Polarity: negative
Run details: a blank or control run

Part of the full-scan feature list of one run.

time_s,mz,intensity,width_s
1344,120.019,3.8e4,140
1344,187.060,3.2e4,63
1346,253.143,2.2e4,22
1346,157.014,1.8e4,22
1346,184.096,1.7e4,9
1348,171.121,2.4e4,50
1348,194.081,2.0e4,26
1348,358.836,1.9e4,39
1348,139.021,1.6e4,24
1350,143.914,3.3e4,37
1350,111.044,2.7e4,71
1350,279.232,1.7e4,17
1350,328.886,1.6e4,22
1353,95.984,2.4e4,15
1353,164.034,1.8e4,17
1355,242.219,2.1e4,17
1355,197.030,1.5e4,24
1357,136.050,9.6e4,24
1357,134.034,8.4e4,96
1357,152.045,5.0e4,135
1357,78.958,2.2e4,22
1357,136.009,2.2e4,17
1357,215.091,2.0e4,32
1357,140.977,1.6e4,24
1359,152.982,5.0e4,75
1359,476.268,1.9e4,17
1359,215.128,1.8e4,11
1361,114.950,1.3e5,262
1361,268.070,3.8e4,125
1361,194.904,3.7e4,19
1361,256.889,2.8e4,28
1361,166.039,2.6e4,52
1361,169.909,2.6e4,56
1361,112.022,2.4e4,39
1361,236.173,2.1e4,22
1361,168.102,1.7e4,11
1361,192.975,1.7e4,30
1363,330.998,1.0e5,182
1363,115.013,2.8e4,93
1363,157.115,2.4e4,22
1363,141.065,2.1e4,15
1363,118.917,1.8e4,28
1363,130.013,1.5e4,13
1363,125.059,1.5e4,17
1366,74.992,1.1e5,422
1366,156.942,1.0e5,193
1366,197.153,2.1e4,15
1366,146.034,2.0e4,33
1368,148.960,5.7e4,93
1368,216.915,4.6e4,146
1368,150.054,2.3e4,47
1368,346.993,2.2e4,39
1368,152.970,2.2e4,17
1368,138.066,2.0e4,26
1368,163.039,1.9e4,15
1370,188.953,3.2e4,122
1372,176.934,1.2e5,165
1374,243.024,1.3e5,10
1376,296.042,1.5e5,10
1376,166.022,1.3e5,10
1376,180.988,9.1e4,45
1378,397.032,1.2e5,8
1380,102.007,1.4e5,12
1380,292.191,1.4e5,10
1382,242.031,1.6e5,65
1382,275.042,1.6e5,12
1382,189.023,1.6e5,16
1382,96.976,1.6e5,20
1382,269.211,1.5e5,12
1382,381.201,1.3e5,22
1382,185.514,1.3e5,16
1382,182.963,1.3e5,26
1382,257.238,1.1e5,16
1382,145.049,1.0e5,16
1382,128.011,9.3e4,10
1384,168.030,1.6e5,51
1384,365.064,1.6e5,34
1384,262.047,1.4e5,14
1384,350.053,1.4e5,20
1384,149.059,9.2e4,18
1386,151.039,1.6e5,14
1386,99.019,1.5e5,14
1386,140.992,1.4e5,51
1386,152.070,1.4e5,32
1386,178.024,1.3e5,28
1388,322.010,1.6e5,20
1390,302.042,1.6e5,30
1390,314.042,1.4e5,22
1390,297.036,1.2e5,18
1392,202.036,1.6e5,56
1392,284.032,1.5e5,55
1392,180.988,1.4e5,26
1394,340.020,1.3e5,14
1394,184.937,1.3e5,20
1396,91.512,1.5e5,10
1396,307.021,1.4e5,43
1396,118.007,1.2e5,20
1396,211.025,1.1e5,22
1396,118.007,1.1e5,10
1398,162.955,1.6e5,30
